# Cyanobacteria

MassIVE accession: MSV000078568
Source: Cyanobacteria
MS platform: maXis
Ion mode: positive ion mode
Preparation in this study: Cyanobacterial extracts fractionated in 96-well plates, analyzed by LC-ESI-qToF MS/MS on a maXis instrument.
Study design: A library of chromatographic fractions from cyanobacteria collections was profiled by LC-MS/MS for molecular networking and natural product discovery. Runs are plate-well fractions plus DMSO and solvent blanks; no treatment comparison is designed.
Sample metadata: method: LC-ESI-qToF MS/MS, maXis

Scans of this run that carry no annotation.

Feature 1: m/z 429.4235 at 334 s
{"ions": [[134.104, 68], [135.076, 57], [162.055, 57], [163.146, 57], [174.129, 58], [189.084, 100], [203.187, 56], [217.204, 64], [220.108, 69], [222.740, 75], [316.223, 86], [317.270, 57], [386.265, 75], [424.232, 60]]}

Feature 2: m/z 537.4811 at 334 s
{"ions": [[152.114, 13], [155.068, 23], [156.077, 15], [191.091, 13], [253.213, 18], [264.128, 13], [279.192, 100], [282.180, 15], [331.170, 13], [374.254, 13], [398.079, 14], [406.757, 22], [407.254, 12], [486.251, 17]]}

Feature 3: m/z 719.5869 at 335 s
{"ions": [[274.147, 38], [307.180, 32], [310.183, 35], [359.196, 77], [399.156, 33], [425.245, 31], [451.741, 33], [459.246, 100], [498.231, 31], [559.202, 33], [588.296, 35], [620.320, 70], [621.330, 49], [700.034, 32]]}

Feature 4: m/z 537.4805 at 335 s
{"ions": [[168.070, 6], [228.095, 10], [247.153, 7], [253.212, 21], [264.092, 6], [279.190, 100], [280.197, 26], [334.138, 6], [378.732, 6], [407.706, 10], [458.217, 6], [494.193, 10], [507.507, 6], [517.534, 7]]}

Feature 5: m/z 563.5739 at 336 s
{"ions": [[200.092, 7], [293.207, 100], [294.212, 17], [295.180, 9], [306.209, 11], [311.126, 7], [312.172, 7], [343.127, 8], [345.209, 8], [429.720, 10], [432.720, 9], [433.714, 8], [499.119, 9], [561.308, 8]]}

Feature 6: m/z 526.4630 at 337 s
{"ions": [[173.098, 11], [190.121, 12], [192.109, 12], [209.113, 12], [308.120, 13], [432.305, 22], [446.325, 12], [464.341, 15], [492.333, 58], [493.329, 41], [494.334, 12], [523.269, 11], [524.265, 16], [524.355, 100]]}

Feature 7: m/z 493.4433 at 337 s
{"ions": [[140.065, 37], [202.039, 37], [214.090, 40], [262.099, 43], [277.077, 56], [279.075, 40], [287.143, 61], [288.921, 50], [318.083, 100], [320.076, 44], [382.723, 45], [442.204, 56], [446.230, 50], [474.237, 62]]}

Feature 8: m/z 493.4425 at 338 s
{"ions": [[142.057, 34], [202.081, 36], [227.092, 33], [228.096, 63], [241.104, 34], [277.081, 61], [279.194, 35], [288.919, 34], [318.081, 100], [439.264, 47], [440.269, 33], [446.244, 34], [464.235, 37], [475.240, 63]]}

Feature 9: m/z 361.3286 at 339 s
{"ions": [[103.053, 55], [119.086, 57], [121.106, 55], [169.041, 87], [176.151, 48], [227.784, 48], [230.238, 53], [248.113, 55], [249.155, 58], [281.195, 49], [284.192, 72], [286.310, 100], [298.798, 74], [359.210, 72]]}

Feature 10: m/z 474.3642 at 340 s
{"ions": [[111.045, 43], [123.120, 47], [154.088, 39], [168.132, 44], [180.061, 66], [217.037, 65], [256.198, 41], [294.125, 45], [422.210, 43], [424.230, 68], [440.245, 94], [442.257, 54], [454.163, 40], [472.266, 100]]}

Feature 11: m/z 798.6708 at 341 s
{"ions": [[157.101, 59], [184.092, 71], [277.138, 57], [315.104, 60], [368.239, 56], [387.212, 58], [460.223, 66], [462.303, 58], [551.294, 59], [679.396, 58], [680.398, 67], [697.435, 100], [701.071, 67], [736.459, 73]]}

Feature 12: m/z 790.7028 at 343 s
{"ions": [[194.117, 25], [214.141, 46], [220.168, 32], [228.158, 26], [283.200, 100], [284.201, 15], [297.213, 15], [298.221, 21], [311.193, 25], [312.198, 22], [325.209, 28], [396.281, 29], [424.280, 49], [425.278, 23]]}
